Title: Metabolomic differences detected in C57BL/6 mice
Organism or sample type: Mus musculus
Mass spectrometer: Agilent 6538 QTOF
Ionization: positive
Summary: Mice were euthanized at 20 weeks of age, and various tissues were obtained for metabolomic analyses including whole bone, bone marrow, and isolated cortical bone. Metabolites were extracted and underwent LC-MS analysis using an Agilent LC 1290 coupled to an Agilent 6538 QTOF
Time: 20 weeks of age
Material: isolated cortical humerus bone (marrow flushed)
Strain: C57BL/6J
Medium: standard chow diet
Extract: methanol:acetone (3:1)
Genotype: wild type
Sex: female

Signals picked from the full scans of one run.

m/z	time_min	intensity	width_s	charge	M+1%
100.109	0.18	3.5e4	42	1	8
158.959	0.18	2.6e4	41	-	-
103.127	0.18	2.1e4	42	-	-
103.952	0.20	9.9e4	42	1	2
150.123	0.20	2.1e4	41	-	-
294.932	0.20	1.9e4	40	-	-
362.917	0.20	1.1e4	14	-	-
217.097	0.20	6.9e3	8	-	-
108.077	0.23	1.1e4	45	-	-
132.984	0.25	8.7e3	41	-	-
566.880	0.25	6.9e3	36	-	-
138.097	0.27	1.4e4	12	-	-
135.001	0.27	9.7e3	40	-	-
634.865	0.27	7.5e3	37	1	14
212.140	0.30	7.9e3	43	-	-
430.908	0.32	9.0e3	33	-	-
134.093	0.32	6.7e3	42	-	-
214.136	0.34	7.6e3	41	-	-
162.123	0.39	1.1e4	43	-	-
138.101	0.39	1.1e4	34	-	-
148.110	0.39	8.7e3	41	-	-
137.110	0.41	9.7e3	41	-	-
226.152	0.41	8.1e3	42	-	-
184.977	0.41	7.6e3	33	-	-
217.103	0.41	6.9e3	22	-	-
362.924	0.43	9.4e3	33	1	9
217.097	0.52	7.4e3	29	-	-
261.128	0.59	1.0e4	35	-	-
162.992	0.70	9.0e3	27	-	-
736.529	0.82	1.3e4	10	1	50
659.281	0.84	5.9e4	5	1	37
553.251	0.84	4.9e4	4	1	34
643.288	0.84	3.3e4	5	1	36
425.281	0.84	1.8e4	5	-	-
453.312	0.84	1.8e4	5	-	-
576.326	0.84	1.5e4	4	-	-
686.434	0.84	1.3e4	5	1	26
710.384	0.84	1.2e4	5	1	47
666.364	0.84	7.2e3	7	-	-
682.358	0.86	2.1e4	7	1	46
343.216	0.86	1.7e4	5	-	-
569.242	0.86	8.5e3	8	-	-
521.299	0.89	9.3e4	4	-	-
398.235	0.89	5.2e4	5	-	-
433.251	0.89	2.7e4	5	1	28
403.241	0.89	1.0e4	5	-	-
549.331	0.89	9.0e3	7	-	-
609.355	0.91	1.0e5	4	-	-
332.325	0.91	2.0e4	4	-	-
637.383	0.91	9.6e3	4	-	-
567.336	0.91	9.0e3	10	-	-
326.373	0.91	8.0e3	5	-	-
361.229	0.93	3.1e4	5	-	-
460.262	0.98	1.1e6	5	-	-
531.264	0.98	9.0e4	4	-	-
462.272	0.98	5.2e4	7	-	-
510.430	0.98	1.7e4	4	-	-
625.385	1.00	3.6e6	5	1	33
581.354	1.00	3.0e6	4	1	32
537.333	1.00	2.1e6	5	1	29
493.306	1.00	1.3e6	5	1	28
851.391	1.00	1.0e6	7	1	52
648.459	1.00	9.6e5	5	1	38
560.407	1.00	9.5e5	5	1	33
415.208	1.00	9.5e5	5	1	26
576.401	1.00	7.8e5	5	1	35
516.380	1.00	5.4e5	5	1	34
449.279	1.00	4.8e5	5	1	27
532.379	1.00	4.1e5	5	1	34
605.438	1.00	3.8e5	5	-	-
119.082	1.00	2.4e5	5	1	11
103.952	1.00	1.5e5	7	-	-
405.255	1.00	1.5e5	5	1	22
595.374	1.00	1.3e5	4	1	37
597.336	1.00	1.1e5	19	1	34
473.359	1.00	9.6e4	5	-	-
551.346	1.00	8.1e4	8	1	37
105.951	1.00	6.8e4	7	-	-
634.445	1.00	6.1e4	7	1	38
662.473	1.00	6.1e4	4	1	62
553.308	1.00	5.9e4	7	1	29
444.324	1.00	5.1e4	4	-	-
281.133	1.00	5.0e4	5	1	16
135.077	1.00	4.9e4	5	-	-
507.324	1.00	4.6e4	4	-	-
590.420	1.00	4.4e4	4	1	37
574.424	1.00	4.1e4	5	-	-
559.378	1.00	3.6e4	4	-	-
445.307	1.00	3.4e4	5	1	24
401.281	1.00	3.1e4	5	-	-
603.404	1.00	3.1e4	5	-	-
575.408	1.00	3.1e4	5	-	-
432.231	1.00	3.1e4	7	1	29
515.353	1.00	3.1e4	4	-	-
357.255	1.00	2.8e4	4	-	-
471.326	1.00	2.4e4	4	-	-
268.205	1.00	2.4e4	8	1	17
468.386	1.00	2.2e4	5	-	-
463.296	1.00	2.1e4	4	1	24
546.392	1.00	2.1e4	5	1	35
556.437	1.00	2.1e4	4	1	38
600.460	1.00	2.0e4	5	-	-
400.334	1.00	1.9e4	5	-	-
230.245	1.00	1.8e4	5	-	-
107.081	1.00	1.7e4	7	-	-
509.284	1.00	1.7e4	7	-	-
424.357	1.00	1.5e4	5	-	-
130.155	1.00	1.5e4	7	-	-
427.299	1.00	1.4e4	4	-	-
823.364	1.00	1.4e4	5	-	-
397.195	1.00	1.4e4	5	-	-
554.454	1.00	1.3e4	5	-	-
655.376	1.00	1.2e4	7	-	-
653.410	1.00	1.2e4	4	-	-
496.416	1.00	1.2e4	5	-	-
528.406	1.00	1.1e4	4	-	-
614.474	1.00	9.8e3	5	-	-
846.428	1.00	9.5e3	4	-	-
389.243	1.00	9.0e3	7	-	-
295.111	1.00	8.8e3	7	-	-
611.349	1.00	7.9e3	8	-	-
258.275	1.00	7.1e3	5	-	-
419.271	1.00	7.1e3	5	-	-
658.505	1.00	7.0e3	8	-	-
465.252	1.00	6.9e3	7	-	-
387.188	1.00	6.9e3	5	-	-
484.379	1.00	6.8e3	5	-	-
447.283	1.00	6.5e3	7	-	-
913.349	1.00	6.4e3	5	-	-
669.410	1.02	2.3e6	7	1	36
437.183	1.02	1.5e6	11	1	26
245.133	1.02	9.8e5	7	1	11
620.428	1.02	9.6e5	5	1	35
683.421	1.02	1.7e5	7	1	36
641.358	1.02	1.5e5	7	1	36
100.109	1.02	7.1e4	7	1	8
150.123	1.02	5.9e4	7	-	-
676.493	1.02	4.4e4	7	1	47
679.472	1.02	2.9e4	7	1	21
632.467	1.02	2.9e4	19	-	-
148.110	1.02	2.3e4	10	-	-
313.233	1.02	2.1e4	7	-	-
162.123	1.02	2.1e4	7	-	-
588.436	1.02	1.9e4	15	-	-
647.432	1.02	1.8e4	7	-	-
544.411	1.02	1.5e4	14	-	-
867.370	1.02	1.3e4	14	1	52
909.345	1.02	1.1e4	7	1	54
226.152	1.02	1.1e4	4	-	-
331.204	1.02	9.3e3	7	-	-
691.454	1.02	9.0e3	8	-	-
223.150	1.02	9.0e3	8	-	-
128.140	1.02	8.8e3	7	-	-
919.374	1.02	8.6e3	5	1	58
536.278	1.02	8.3e3	7	-	-
785.461	1.02	8.1e3	7	-	-
212.140	1.02	7.9e3	7	-	-
164.139	1.02	7.2e3	10	-	-
409.164	1.02	6.6e3	10	-	-
502.369	1.02	6.6e3	10	-	-
664.453	1.04	8.4e5	7	1	37
289.155	1.04	7.2e5	10	1	14
124.086	1.04	5.6e5	7	1	9
685.386	1.04	2.1e5	7	1	34
136.110	1.04	1.4e5	11	-	-
488.290	1.04	1.3e5	15	1	35
720.515	1.04	5.7e4	7	-	-
505.172	1.04	2.4e4	11	1	29
137.110	1.04	2.2e4	8	-	-
267.175	1.04	2.2e4	12	-	-
371.159	1.04	1.4e4	5	-	-
184.094	1.04	1.3e4	7	-	-
699.397	1.04	1.3e4	7	-	-
549.201	1.04	1.2e4	8	1	33
303.135	1.04	1.2e4	14	-	-
357.143	1.04	1.1e4	7	-	-
616.459	1.04	1.1e4	7	-	-
500.391	1.04	1.1e4	8	-	-
760.467	1.04	9.7e3	7	-	-
147.100	1.04	8.2e3	5	-	-
301.122	1.04	7.5e3	8	-	-
385.171	1.04	6.6e3	5	-	-
122.095	1.07	4.4e5	12	-	-
453.164	1.07	8.7e4	15	1	28
773.440	1.07	4.7e4	5	-	-
284.203	1.07	2.3e4	10	1	15
495.146	1.07	1.7e4	11	1	32
727.449	1.09	9.5e4	10	1	43
722.495	1.09	4.3e4	11	1	38
743.425	1.09	2.0e4	8	1	38
273.126	1.09	1.5e4	10	-	-
305.130	1.09	1.1e4	10	-	-
713.437	1.11	1.1e6	12	1	39
708.476	1.11	4.5e5	10	1	42
102.127	1.11	4.3e5	16	1	7
729.410	1.11	2.2e5	8	1	38
312.230	1.11	1.2e5	12	-	-
764.539	1.11	3.3e4	10	1	49
313.239	1.11	1.8e4	10	-	-
737.510	1.14	2.4e5	8	-	-
